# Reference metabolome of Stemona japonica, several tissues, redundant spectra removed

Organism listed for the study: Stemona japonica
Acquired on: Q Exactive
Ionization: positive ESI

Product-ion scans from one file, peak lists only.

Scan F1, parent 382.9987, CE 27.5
- 98.9758	100
- 277.0081	74
- 258.9976	65
- 116.9862	49
- 134.9966	13
- 56.9656	8
- 278.0098	5
- 240.9864	5
- 259.9994	4
- 360.0002	2
- 382.9985	2
- 234.9976	2
- 216.9870	1
- 282.9996	1
- 300.0228	1
- 317.9899	1
- 301.0105	1
- 99.9794	1
- 153.0070	1
- 282.0136	1

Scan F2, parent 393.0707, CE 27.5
- 98.9759	100
- 273.0282	42
- 116.9863	30
- 158.9966	25
- 231.0178	19
- 279.0756	18
- 177.0071	18
- 249.0285	13
- 56.9657	12
- 291.0392	9
- 219.0177	8
- 134.9965	7
- 237.0280	6
- 189.0068	5
- 143.0015	5
- 128.9861	5
- 110.9758	5
- 207.0181	5
- 84.9603	4
- 153.0545	4
- 173.0125	4
- 191.0230	4
- 161.0125	3
- 351.0596	3
- 261.0638	3
- 375.0974	3
- 375.0573	3
- 170.9969	3
- 69.0344	3
- 213.0070	3
- 329.0555	2
- 196.0688	2
- 297.0862	2
- 85.0291	2
- 333.0482	2
- 99.0445	2

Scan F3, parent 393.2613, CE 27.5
- 393.2609	100
- 370.1968	2
- 352.1888	1
- 357.2012	1
- 80.9485	1
- 112.0748	1
- 351.1863	1
- 375.2025	1
- 376.2565	1

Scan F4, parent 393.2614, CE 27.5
- 393.2611	100
- 109.1016	2
- 95.0861	2
- 93.0707	2
- 81.0704	1
- 296.1872	1
- 67.0552	1
- 121.0288	1
- 57.0704	1
- 131.0857	1
- 134.1384	1
- 159.1165	1
- 278.1742	1
- 65.0340	1
- 160.1204	1
- 240.2277	1
- 66.9371	1

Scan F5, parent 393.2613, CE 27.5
- 393.2611	100
- 376.2598	2
- 351.1851	1
- 81.0706	1
- 57.0710	1
- 139.0757	1
- 159.0680	1
- 293.1230	1
- 370.2590	1
- 84.0809	1
- 138.1292	1
- 91.0560	1
- 232.9949	1

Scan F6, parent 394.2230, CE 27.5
- 394.2200	100
- 296.1857	94
- 278.1751	38
- 250.1803	25
- 192.1382	16
- 232.1699	13
- 94.0658	10
- 150.0916	9
- 134.0967	6
- 124.1124	6
- 297.1904	6
- 122.0968	4
- 148.1124	4
- 174.1283	4
- 164.1436	4
- 95.0495	4
- 136.0760	4
- 108.0815	4
- 236.1275	3
- 190.1221	3
- 67.0548	3
- 132.0807	2
- 376.2091	2
- 93.0702	2
- 82.0656	2
- 150.1273	2
- 348.2154	2
- 218.1173	2
- 69.0705	2
- 95.0858	2
- 251.1833	2
- 279.1773	2
- 69.0341	2
- 136.1116	2
- 85.0290	2
- 91.0548	2

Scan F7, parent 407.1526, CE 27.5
- 407.1523	100
- 98.9757	2
- 70.0659	2
- 213.1240	1
- 56.9656	1
- 110.9760	1
- 219.0178	1
- 116.9863	1
- 158.9964	1
- 177.0078	1
- 275.1085	1
- 126.0548	1
- 245.1014	1
- 279.0744	1

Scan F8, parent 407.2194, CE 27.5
- 70.0659	100
- 137.0597	100
- 390.2301	80
- 121.0651	70
- 105.0700	60
- 91.0548	50
- 104.9931	50
- 353.9621	50

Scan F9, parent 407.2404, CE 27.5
- 407.2404	100
- 69.2161	1
- 137.0600	1

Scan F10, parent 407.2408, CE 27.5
- 407.2403	100
- 93.0705	2
- 91.0546	2
- 119.0860	1
- 55.0550	1
- 69.0342	1
- 79.0551	1
- 81.0705	1
- 389.2161	1
- 67.0550	1
- 95.0855	1
- 97.0654	1
- 319.9077	1
- 109.0670	1
- 111.8946	1

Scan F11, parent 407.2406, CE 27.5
- 407.2406	100
- 70.0660	1
- 301.2936	1
- 309.1671	1
- 300.2914	1
- 257.2673	1
- 295.1519	1
- 146.1176	1
- 256.2640	1
- 344.3156	1
- 57.0708	1
- 88.0766	1
- 345.3200	1

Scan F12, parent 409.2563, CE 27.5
- 409.2560	100
- 69.8352	1

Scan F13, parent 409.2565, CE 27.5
- 409.2561	100
- 69.9617	1
- 295.1507	1
- 362.1902	1

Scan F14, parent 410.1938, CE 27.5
- 410.1938	100

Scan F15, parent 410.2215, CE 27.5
- 369.1949	100
- 387.2054	67
- 269.1061	36
- 351.1837	28
- 56.9656	23
- 333.1740	19
- 287.1154	13
- 213.0799	12
- 241.1114	11
- 231.0908	9
- 370.1983	9
- 229.0750	9
- 259.1219	7
- 392.2418	7
- 149.0234	6
- 225.0799	6
- 199.0642	5
- 388.2083	5
- 237.0774	5
- 193.0506	5
- 374.1995	5
- 255.0914	4
- 382.1637	4
- 239.0947	4
- 251.0952	4
- 69.0344	4
- 83.0862	3
- 185.0490	3
- 243.0898	3
- 247.0857	3
- 139.0757	3
- 200.2014	3
- 292.1215	3
- 375.2090	3
- 352.1898	3
- 55.0550	2

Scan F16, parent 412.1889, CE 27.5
- 412.1882	100
- 100.1127	2
- 331.7466	1
- 153.9654	1
- 182.1555	1

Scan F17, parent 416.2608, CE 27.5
- 303.1763	100
- 86.0971	31
- 285.1658	26
- 172.0819	23
- 304.1785	8
- 275.1815	8
- 321.1867	7
- 257.1708	6
- 160.0820	5
- 142.0714	5
- 144.0869	5
- 162.0976	4
- 190.0927	4
- 267.1547	4
- 416.2611	4
- 239.1606	3
- 154.0712	3
- 240.1442	3
- 70.0660	2
- 191.0762	2
- 208.1018	2
- 273.1666	2
- 326.1920	2
- 173.0658	2
- 286.1139	2
- 258.1550	1
- 174.0979	1
- 286.1695	1
- 132.1021	1
- 173.0833	1
- 189.1086	1
- 255.1553	1
- 77.0091	1
- 84.0815	1
- 207.1198	1
- 268.1389	1

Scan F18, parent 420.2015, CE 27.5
- 420.1981	100
- 236.1286	4
- 91.0548	3
- 137.0598	3
- 402.1892	3
- 122.0968	3
- 106.0655	3
- 218.1169	3
- 67.0551	2
- 69.0343	2
- 115.0395	2
- 165.0547	2
- 183.0642	2
- 134.0964	2
- 79.0548	2
- 95.0498	2
- 109.0648	2
- 81.0703	2
- 127.0386	2
- 71.0497	2
- 73.0290	2
- 97.0285	2
- 155.0335	2
- 93.0700	1
- 155.0698	1
- 261.1106	1
- 308.1470	1
- 80.0499	1
- 290.1361	1
- 55.0185	1
- 85.0288	1
- 99.0441	1
- 107.0491	1
- 120.0804	1
- 133.0492	1
- 135.0798	1

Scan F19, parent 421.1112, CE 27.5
- 421.1097	100
- 258.9382	21
- 260.9574	10
- 402.9679	9
- 307.0886	6
- 94.9302	5
- 220.9605	4
- 260.9301	2
- 205.0551	2
- 242.9434	1
- 69.0342	1
- 78.9561	1
- 56.9655	1
- 85.9264	1
- 237.0281	1
- 98.9754	1
- 213.1039	1
- 219.0164	1
- 236.9563	1
- 274.9098	1
- 53.0092	1
- 154.1377	1
- 358.2884	1
- 376.9082	1

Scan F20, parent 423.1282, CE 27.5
- 423.1254	100
- 405.1070	52
- 377.1118	48
- 98.9758	40
- 279.0749	30
- 237.0284	21
- 167.0705	20
- 219.0176	18
- 173.0124	16
- 56.9656	14
- 227.0908	14
- 110.9756	10
- 116.9863	10
- 128.9861	8
- 191.0228	8
- 158.9974	7
- 170.9966	6
- 177.0550	6
- 155.0014	6
- 209.0806	6
- 143.0022	5
- 152.9857	5
- 215.0227	5
- 309.0854	5
- 69.0343	5
- 146.9966	5
- 177.0066	5
- 172.0428	5
- 261.0654	5
- 84.9603	4
- 201.0074	4
- 297.0859	4
- 189.0076	3
- 161.0124	3
- 406.1084	3
- 85.0291	3

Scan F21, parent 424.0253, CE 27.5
- 301.0104	100
- 258.9985	99
- 282.9999	98
- 277.0087	79
- 98.9758	76
- 116.9862	37
- 401.0110	30
- 240.9884	18
- 235.0001	10
- 134.9965	9
- 383.0012	9
- 216.9892	7
- 56.9657	6
- 278.0104	6
- 260.0002	5
- 319.0207	5
- 406.9994	5
- 402.0132	4
- 419.0192	3
- 263.0286	3
- 302.0120	3
- 264.9905	2
- 261.0315	2
- 284.9981	2
- 303.0089	2
- 359.0019	2
- 69.9178	2
- 253.0118	2
- 274.9757	2
- 262.0326	2
- 282.0128	1
- 284.0014	1
- 177.0093	1
- 222.9791	1
- 298.9785	1
- 364.9890	1

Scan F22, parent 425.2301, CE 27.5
- 425.2303	100
- 327.2349	17
- 86.0606	12
- 91.0547	9
- 109.1011	7
- 81.0706	7
- 60.0567	6
- 105.0704	6
- 95.0494	5

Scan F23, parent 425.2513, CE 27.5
- 425.2511	100
- 84.0814	26
- 221.1366	20
- 220.1332	19
- 85.0847	6
- 95.0862	2
- 123.0443	1
- 407.2482	1
- 67.0549	1
- 82.0658	1
- 100.1125	1
- 151.0759	1
- 189.0910	1
- 348.2160	1
- 122.0603	1
- 278.2122	1

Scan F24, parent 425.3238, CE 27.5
- 425.3237	100
- 69.1919	2
- 408.3391	1

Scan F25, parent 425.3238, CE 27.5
- 425.3237	100

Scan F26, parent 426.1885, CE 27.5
- 426.1886	100
- 85.0290	2
- 408.2327	2
- 127.0393	2
- 140.1435	1
- 229.1438	1
- 69.0706	1
- 84.0814	1
- 67.0551	1
- 69.0343	1
- 97.0289	1
- 105.0702	1
- 109.1015	1
- 115.0395	1
- 55.0551	1
- 298.2019	1
- 95.0863	1
- 99.0445	1
- 143.1434	1
- 418.2225	1
- 81.0704	1
- 83.0135	1
- 109.0287	1
- 416.2098	1

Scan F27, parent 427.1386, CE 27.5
- 341.1272	100
- 98.9758	44
- 151.0753	42
- 237.0283	31
- 383.1381	29
- 219.0178	26
- 427.1342	25
- 191.1064	17
- 56.9657	16
- 116.9864	15
- 110.9758	12
- 359.1362	12
- 81.0706	10
- 95.0860	10
- 158.9960	10
- 128.9859	9
- 177.0069	9
- 84.9604	8
- 177.0911	8
- 197.0853	7
- 170.9963	7
- 67.0550	6
- 239.0952	6
- 143.0016	5
- 205.1223	5
- 342.1324	5
- 69.0706	5
- 140.9861	5
- 123.1172	5
- 109.1017	4
- 93.0705	4
- 123.0808	4
- 119.0859	4
- 140.0017	4
- 146.9967	4
- 175.1118	4

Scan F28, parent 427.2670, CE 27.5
- 427.2665	100
- 121.0647	1

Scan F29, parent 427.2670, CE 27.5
- 427.2667	100
- 367.1796	1
- 187.0750	1
- 333.9410	1
- 410.1917	1

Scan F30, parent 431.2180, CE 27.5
- 84.0814	100
- 127.1232	50
- 431.2151	5
- 137.0597	4
- 58.0660	3
- 191.0704	3
- 86.0971	2
- 70.0658	2
- 72.0816	1
- 85.0846	1
- 147.0443	1
- 151.0392	1
- 265.1548	1
- 299.0730	1
- 128.1266	1
- 193.0861	1
- 222.1122	1

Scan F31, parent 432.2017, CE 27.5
- 276.1594	100
- 432.1991	77
- 250.1438	49
- 304.1541	43
- 277.1628	7
- 232.1328	6
- 258.1492	6
- 274.1435	6
- 176.1068	4
- 222.1479	4
- 230.1539	4
- 158.0966	3
- 202.1230	3
- 251.1481	3
- 305.1572	3
- 150.0913	3
- 212.1442	3
- 302.1384	3
- 105.0711	2
- 125.0605	2
- 186.1281	2
- 182.1177	2
- 188.1078	2
- 184.1134	2
- 132.0813	1
- 120.0816	1
- 240.1383	1
- 80.0506	1
- 134.0964	1
- 144.0807	1
- 162.0917	1
- 84.0819	1
- 119.0861	1
- 256.1332	1
- 70.0665	1
- 91.0552	1

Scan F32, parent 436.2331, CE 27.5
- 418.2229	100
- 374.1957	19
- 182.1172	19
- 400.2126	17
- 236.1277	13
- 167.0708	13
- 111.0810	11
- 69.0342	10
- 150.0913	9
- 302.1725	9
- 419.2271	9
- 119.0859	8
- 79.0550	8
- 168.1020	7
- 91.0549	7
- 106.0657	6
- 122.0968	6
- 344.1844	6
- 55.0188	6
- 320.1852	6
- 120.0811	6
- 134.0966	6
- 208.1337	6
- 234.1490	6
- 71.0499	5
- 105.0704	5
- 107.0860	5
- 163.0394	5
- 70.0660	5
- 67.0552	4
- 80.0502	4
- 93.0705	4
- 145.1013	4
- 274.1799	4
- 368.1843	4
- 84.0815	4

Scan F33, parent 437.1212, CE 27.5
- 275.1178	100
- 437.1207	83
- 419.2265	16
- 323.0804	12
- 418.2229	11
- 70.0659	9
- 341.0907	9
- 98.9758	8
- 246.1496	8
- 344.1852	7
- 345.1892	7
- 69.0344	7
- 237.0278	6
- 320.1846	6
- 321.1897	5
- 247.0969	5
- 249.1126	5
- 85.0289	5
- 179.0376	5
- 184.1330	4
- 183.0675	4
- 84.0814	3
- 219.0176	3
- 128.9860	3
- 110.0966	3
- 221.0483	3
- 95.0859	3
- 185.1366	3
- 276.1226	3
- 91.0548	3
- 247.1526	2
- 250.1154	2
- 248.1002	2
- 67.0549	2
- 122.0969	2
- 177.0071	2

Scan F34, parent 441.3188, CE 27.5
- 441.3186	100
- 81.0705	1
- 95.0861	1
- 67.0550	1
- 69.0707	1

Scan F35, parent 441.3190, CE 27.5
- 441.3188	100
- 87.0447	1
- 359.9886	1
- 55.0712	1
- 173.0067	1
- 262.2758	1
- 59.0828	1
- 93.0703	1
- 233.1771	1

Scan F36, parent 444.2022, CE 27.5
- 178.1227	100
- 206.1177	64
- 160.1122	8
- 179.1267	3
- 132.0811	3
- 207.1214	2
- 158.0963	1
- 150.1277	1

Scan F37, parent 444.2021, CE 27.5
- 178.1227	100
- 206.1176	68
- 160.1122	8
- 179.1262	3
- 132.0809	2
- 207.1212	2
- 444.2027	2
- 150.1277	1
- 158.0966	1

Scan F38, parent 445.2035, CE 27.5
- 314.1084	100
- 286.1137	28
- 86.0971	27
- 172.0819	20
- 258.1187	18
- 332.1189	15
- 268.1033	14
- 208.1030	11
- 260.1348	10
- 190.0926	9
- 304.1253	9
- 240.1092	8
- 190.0557	7
- 315.1104	7
- 224.1131	7
- 160.0818	5
- 172.0459	5
- 242.1236	5
- 212.1135	4
- 359.0279	4
- 214.1289	4
- 145.0348	4
- 91.0581	3
- 270.1186	3
- 142.0715	3
- 147.0505	3
- 73.0474	2
- 175.1191	2
- 154.0718	2
- 162.0977	2
- 287.1153	2
- 56.9656	2
- 70.0659	2
- 154.0354	2
- 84.0815	2
- 144.0874	2

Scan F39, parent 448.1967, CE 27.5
- 217.0861	100
- 249.1122	95
- 430.1856	86
- 448.1913	79
- 412.1757	76
- 231.1018	64
- 205.1226	55
- 171.0806	43
- 69.0343	33
- 105.0703	30
- 143.0856	29
- 404.2074	28
- 138.0915	26
- 145.1012	26
- 233.1170	25
- 194.0815	24
- 83.0133	23
- 128.0622	23
- 81.0706	22
- 166.0861	22
- 91.0547	21
- 137.0598	21
- 212.0911	20
- 199.0752	19
- 133.0646	18
- 394.1655	18
- 189.0911	15
- 173.0964	15
- 161.0962	14
- 99.0445	14
- 84.0449	13
- 148.0754	13
- 316.1553	13
- 203.1084	13
- 175.1116	12
- 138.0555	12

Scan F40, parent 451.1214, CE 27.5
- 451.1212	100
- 337.1006	5
- 164.9350	1
- 235.0662	1
- 291.9377	1
- 98.9761	1
- 119.0188	1
- 155.0183	1
- 184.0640	1
- 215.9456	1
- 247.0659	1
- 87.1102	1
- 126.1143	1
- 191.1594	1
- 172.8635	1
